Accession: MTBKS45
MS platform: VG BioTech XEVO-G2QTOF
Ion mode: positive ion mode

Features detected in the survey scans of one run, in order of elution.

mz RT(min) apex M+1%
251.188 11.58 6.5e2 -
252.217 11.58 5.1e2 -
608.306 11.58 4.9e2 -
456.300 11.58 4.0e2 -
182.191 11.59 6.4e2 -
130.161 11.59 4.2e2 -
147.932 11.59 5.8e2 -
149.024 11.59 3.5e2 -
450.415 11.60 5.3e2 35
187.126 11.60 3.4e2 -
285.296 11.60 4.3e2 -
494.440 11.61 3.5e2 31
215.128 11.61 4.0e2 -
182.191 11.62 4.1e2 -
285.300 11.62 3.6e2 -
391.287 11.62 5.3e2 -
130.158 11.62 4.5e2 -
171.148 11.63 5.3e2 -
158.097 11.63 3.7e2 -
139.123 11.63 4.4e2 -
336.326 11.63 6.5e2 27
130.160 11.63 4.3e2 -
182.187 11.64 3.4e2 -
102.091 11.64 4.9e2 -
215.125 11.64 3.6e2 -
279.096 11.64 7.2e2 -
188.958 11.65 5.7e2 -
284.289 11.65 3.4e2 -
251.183 11.66 6.7e2 -
413.258 11.67 4.9e2 -
207.160 11.67 7.6e2 -
170.096 11.67 5.6e2 -
437.347 11.67 4.0e2 -
430.245 11.68 5.8e2 27
382.316 11.68 4.0e2 -
187.129 11.68 3.5e2 -
279.093 11.68 7.6e2 -
139.125 11.68 4.7e2 -
261.151 11.68 3.5e2 -
606.281 11.69 4.0e2 -
111.093 11.69 3.7e2 -
182.190 11.69 5.5e2 -
139.122 11.69 4.2e2 -
245.116 11.70 5.7e2 -
171.149 11.70 5.1e2 -
382.313 11.70 4.0e2 -
85.079 11.70 3.5e2 -
393.294 11.71 6.5e2 -
372.317 11.71 3.8e2 -
251.182 11.72 4.1e2 -
279.091 11.72 6.1e2 -
130.160 11.72 4.2e2 -
129.056 11.72 4.6e2 -
279.157 11.72 5.4e2 -
409.271 11.73 4.5e2 -
393.299 11.73 8.4e2 -
289.143 11.74 3.7e2 -
215.126 11.74 5.0e2 -
200.202 11.74 3.7e2 -
151.098 11.74 3.4e2 -
207.160 11.75 7.8e2 -
171.149 11.75 5.5e2 -
252.217 11.75 4.3e2 -
382.315 11.75 5.3e2 11
174.128 11.76 4.3e2 -
759.420 11.77 4.5e2 -
792.540 11.78 4.8e2 -
793.562 11.78 4.5e2 -
251.186 11.78 7.2e2 -
251.190 11.78 4.9e2 -
759.408 11.78 4.3e2 -
719.377 11.78 3.5e2 -
586.457 11.78 7.4e2 -
769.493 11.78 6.7e2 64
834.568 11.78 3.3e2 79
743.435 11.79 5.0e2 -
146.981 11.79 7.4e2 -
766.514 11.79 4.9e2 -
679.349 11.79 3.6e2 -
149.931 11.79 6.8e2 -
130.159 11.80 4.9e2 -
252.215 11.80 4.2e2 -
338.342 11.81 5.2e2 -
188.956 11.81 5.2e2 -
215.128 11.81 3.3e2 -
187.126 11.81 3.7e2 -
170.096 11.82 4.6e2 -
338.339 11.83 6.5e2 -
102.092 11.84 4.3e2 -
207.160 11.84 7.4e2 -
245.115 11.84 5.7e2 -
174.127 11.84 4.4e2 -
251.186 11.84 6.0e2 -
188.958 11.85 4.6e2 -
382.314 11.85 5.1e2 -
252.214 11.86 4.2e2 -
391.288 11.86 4.0e2 -
158.096 11.86 3.7e2 -
139.124 11.86 3.8e2 -
188.960 11.86 3.7e2 -
245.114 11.88 4.3e2 -
391.284 11.88 3.5e2 -
158.098 11.88 3.4e2 -
170.096 11.89 4.1e2 -
147.932 11.89 6.9e2 -
252.217 11.89 5.9e2 -
103.132 11.90 3.9e2 -
102.093 11.90 4.0e2 -
251.183 11.90 6.6e2 -
188.960 11.90 6.5e2 -
139.123 11.90 3.4e2 -
190.961 11.91 3.5e2 -
215.128 11.91 4.4e2 -
382.318 11.91 4.4e2 20
252.217 11.91 4.1e2 -
188.958 11.92 6.6e2 -
88.076 11.92 5.5e2 -
170.097 11.93 4.6e2 -
190.958 11.93 6.5e2 -
149.024 11.93 3.9e2 -
391.283 11.94 3.3e2 -
419.320 11.94 3.9e2 -
207.157 11.94 6.6e2 -
103.133 11.94 3.7e2 -
85.077 11.96 6.7e2 -
174.128 11.96 5.2e2 -
187.126 11.96 4.1e2 -
88.078 11.97 5.1e2 -
182.191 11.97 5.2e2 -
130.160 11.97 5.0e2 -
382.312 11.97 4.4e2 -
88.075 11.98 3.6e2 -
215.125 11.99 3.7e2 -
252.215 11.99 3.5e2 -
146.981 11.99 7.3e2 -
130.159 12.00 4.1e2 -
103.131 12.00 3.9e2 -
207.156 12.00 5.9e2 -
252.220 12.00 4.1e2 -
170.093 12.00 3.3e2 -
419.316 12.00 7.0e2 28
146.982 12.01 6.0e2 -
382.317 12.01 4.0e2 -
102.092 12.01 4.7e2 -
174.128 12.01 4.4e2 -
245.116 12.02 5.2e2 -
130.158 12.02 3.8e2 -
252.216 12.03 5.2e2 -
251.185 12.03 5.6e2 -
158.097 12.05 4.4e2 -
419.307 12.05 4.0e2 -
259.154 12.05 3.5e2 -
130.161 12.05 3.9e2 -
207.160 12.05 7.4e2 -
251.187 12.07 5.0e2 -
170.097 12.07 5.6e2 -
382.317 12.07 4.7e2 -
250.174 12.07 4.0e2 -
102.092 12.07 4.3e2 -
226.179 12.07 4.4e2 -
340.348 12.07 7.4e2 -
190.958 12.08 4.7e2 -
211.169 12.08 4.7e2 -
252.219 12.08 4.4e2 -
146.981 12.09 6.3e2 -
175.149 12.09 3.7e2 -
273.174 12.09 4.0e2 -
250.180 12.09 5.1e2 -
193.160 12.09 5.0e2 -
340.348 12.09 5.6e2 -
226.180 12.09 5.4e2 -
251.187 12.10 7.1e2 -
245.115 12.10 5.0e2 -
174.129 12.10 4.8e2 -
171.149 12.11 6.5e2 -
279.093 12.11 7.7e2 -
215.126 12.11 4.1e2 -
139.124 12.11 4.1e2 -
88.077 12.12 5.7e2 -
149.027 12.12 4.2e2 -
252.217 12.12 4.7e2 -
103.130 12.12 3.2e2 -
228.199 12.12 4.6e2 -
382.319 12.12 4.3e2 -
170.097 12.14 3.3e2 -
158.097 12.14 4.2e2 -
182.191 12.14 4.8e2 -
85.078 12.15 3.8e2 -
245.116 12.15 4.5e2 -
146.983 12.15 6.0e2 -
252.215 12.15 4.1e2 -
207.160 12.15 7.5e2 -
103.132 12.15 4.3e2 -
171.149 12.16 6.3e2 -
147.932 12.16 6.2e2 -
279.093 12.17 6.8e2 -
130.159 12.17 4.4e2 -
382.318 12.17 4.2e2 -
85.077 12.18 5.7e2 -
207.158 12.18 6.5e2 -
